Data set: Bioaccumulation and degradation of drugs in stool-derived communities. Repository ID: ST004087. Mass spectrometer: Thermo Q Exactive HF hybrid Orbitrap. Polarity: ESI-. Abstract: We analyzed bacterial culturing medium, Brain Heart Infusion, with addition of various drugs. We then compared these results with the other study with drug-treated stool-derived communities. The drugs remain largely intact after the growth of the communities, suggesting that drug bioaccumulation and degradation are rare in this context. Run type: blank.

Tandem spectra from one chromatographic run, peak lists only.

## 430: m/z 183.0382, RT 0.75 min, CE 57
strong (>30%): 139.0918

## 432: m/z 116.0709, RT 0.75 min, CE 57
strong (>30%): 99.9250 116.0707
medium (5-30%): 101.9155

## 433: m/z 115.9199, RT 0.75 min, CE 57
strong (>30%): 99.9249 115.9199
medium (5-30%): 50.0122

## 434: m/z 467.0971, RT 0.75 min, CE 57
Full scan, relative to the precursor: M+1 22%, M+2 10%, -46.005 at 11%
strong (>30%): 62.3841 80.8492 147.1687 200.6830 421.0894

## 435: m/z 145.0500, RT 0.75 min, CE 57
strong (>30%): 83.0494 87.0078 115.9205
medium (5-30%): 80.9949 92.9867 104.9394

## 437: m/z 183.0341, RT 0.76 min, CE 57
strong (>30%): 139.0918

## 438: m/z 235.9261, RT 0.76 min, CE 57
strong (>30%): 84.0132 103.9199 119.0001 228.8046

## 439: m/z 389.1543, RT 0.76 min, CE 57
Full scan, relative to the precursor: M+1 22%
strong (>30%): 75.8237 183.0810
medium (5-30%): 65.5977 70.3362 93.1307 119.6489 182.0316

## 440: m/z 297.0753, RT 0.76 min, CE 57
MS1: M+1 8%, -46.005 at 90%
strong (>30%): 97.8811 104.9458 119.0612 156.8064 172.8007

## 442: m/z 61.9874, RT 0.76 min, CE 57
strong (>30%): 61.9874
weak (<5%): 53.2700 55.2552

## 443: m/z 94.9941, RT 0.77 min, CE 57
strong (>30%): 94.9941
medium (5-30%): 69.7010

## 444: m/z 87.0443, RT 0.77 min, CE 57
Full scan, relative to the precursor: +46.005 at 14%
strong (>30%): 56.8511 68.4229 87.0442

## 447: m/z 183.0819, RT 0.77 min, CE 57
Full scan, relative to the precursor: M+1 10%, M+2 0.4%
strong (>30%): 139.0918 183.0819

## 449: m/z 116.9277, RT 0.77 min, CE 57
strong (>30%): 99.9250 116.9278
medium (5-30%): 73.0286
weak (<5%): 58.1793 60.1924 75.2714

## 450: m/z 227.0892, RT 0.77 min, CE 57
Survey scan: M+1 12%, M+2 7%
strong (>30%): 66.9612 92.9945 165.0711 183.0822 227.0901

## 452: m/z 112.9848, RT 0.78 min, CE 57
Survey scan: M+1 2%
strong (>30%): 68.9949

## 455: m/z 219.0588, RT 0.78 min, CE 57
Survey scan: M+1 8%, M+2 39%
strong (>30%): 67.0806 75.0253 115.0604 183.0813

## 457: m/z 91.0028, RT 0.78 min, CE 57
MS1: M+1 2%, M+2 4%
strong (>30%): 57.3073 80.8034

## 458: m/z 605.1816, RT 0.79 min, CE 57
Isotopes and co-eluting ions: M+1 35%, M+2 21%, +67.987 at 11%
strong (>30%): 81.5934 96.7012 116.8616 134.8026 191.6401 195.4894 353.1338 421.0913

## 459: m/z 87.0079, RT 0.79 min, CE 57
strong (>30%): 68.7051 70.1962

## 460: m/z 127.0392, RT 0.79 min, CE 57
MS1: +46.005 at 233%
strong (>30%): 60.9749 83.0492 116.9091

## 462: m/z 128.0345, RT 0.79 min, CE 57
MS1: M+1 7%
strong (>30%): 128.0345
medium (5-30%): 84.8158 87.1836 93.1156

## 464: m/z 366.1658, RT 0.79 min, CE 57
strong (>30%): 80.1090 82.4307 84.1309 122.6617 132.1475

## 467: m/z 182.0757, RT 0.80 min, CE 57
strong (>30%): 138.0856 182.0756
weak (<5%): 52.1862 65.2662 79.4656 148.6693

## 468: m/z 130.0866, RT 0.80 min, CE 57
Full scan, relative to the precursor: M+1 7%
strong (>30%): 130.0867
medium (5-30%): 53.8518 58.3030 63.8023 73.3314

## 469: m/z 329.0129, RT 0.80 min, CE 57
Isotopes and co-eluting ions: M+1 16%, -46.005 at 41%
strong (>30%): 139.0919 193.9838 239.0175 283.0072
medium (5-30%): 131.9899 159.0451 162.8932 168.9884 285.8400

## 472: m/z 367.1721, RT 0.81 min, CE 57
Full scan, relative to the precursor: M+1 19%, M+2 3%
strong (>30%): 183.0815
medium (5-30%): 101.0931 131.8842 139.0916

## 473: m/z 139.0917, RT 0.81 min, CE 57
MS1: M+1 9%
strong (>30%): 139.0918
medium (5-30%): 55.1728 56.7267 61.7454 67.6492 83.7461 87.6187 109.0249 109.0699 124.4443

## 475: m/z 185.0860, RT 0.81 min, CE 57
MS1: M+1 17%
strong (>30%): 141.0973 185.0875
medium (5-30%): 84.9704 99.9941 139.0915 164.9963

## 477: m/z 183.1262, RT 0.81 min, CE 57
strong (>30%): 139.0917

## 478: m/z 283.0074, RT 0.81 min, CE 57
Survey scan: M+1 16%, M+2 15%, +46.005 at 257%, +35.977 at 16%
strong (>30%): 139.0918 239.0173
medium (5-30%): 92.0602 103.9189 114.0493 153.8685 168.9888 193.9844 195.0275 211.9945 283.0070

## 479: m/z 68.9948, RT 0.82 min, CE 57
strong (>30%): 68.9949
medium (5-30%): 65.5156

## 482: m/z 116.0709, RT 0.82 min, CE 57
strong (>30%): 99.9246 116.0707
medium (5-30%): 102.6319

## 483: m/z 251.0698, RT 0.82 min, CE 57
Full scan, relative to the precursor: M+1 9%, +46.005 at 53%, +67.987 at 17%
strong (>30%): 183.0822
medium (5-30%): 84.0058 95.1149 139.0917

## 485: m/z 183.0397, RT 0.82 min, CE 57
strong (>30%): 139.0917

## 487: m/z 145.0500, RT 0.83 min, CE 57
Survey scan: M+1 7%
strong (>30%): 87.0080
medium (5-30%): 83.0494 115.9198 121.9485 127.0397

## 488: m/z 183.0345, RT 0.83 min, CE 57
strong (>30%): 139.0919

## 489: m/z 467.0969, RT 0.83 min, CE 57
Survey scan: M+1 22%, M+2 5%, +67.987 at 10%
strong (>30%): 71.0234 72.1027 74.0474 108.0063 112.0223 159.9278 163.1468 173.8200 210.7625

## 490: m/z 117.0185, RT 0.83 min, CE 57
strong (>30%): 99.9249
medium (5-30%): 73.0286
weak (<5%): 73.0946 104.9907

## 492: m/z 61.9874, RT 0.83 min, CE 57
strong (>30%): 61.9874
weak (<5%): 60.4154
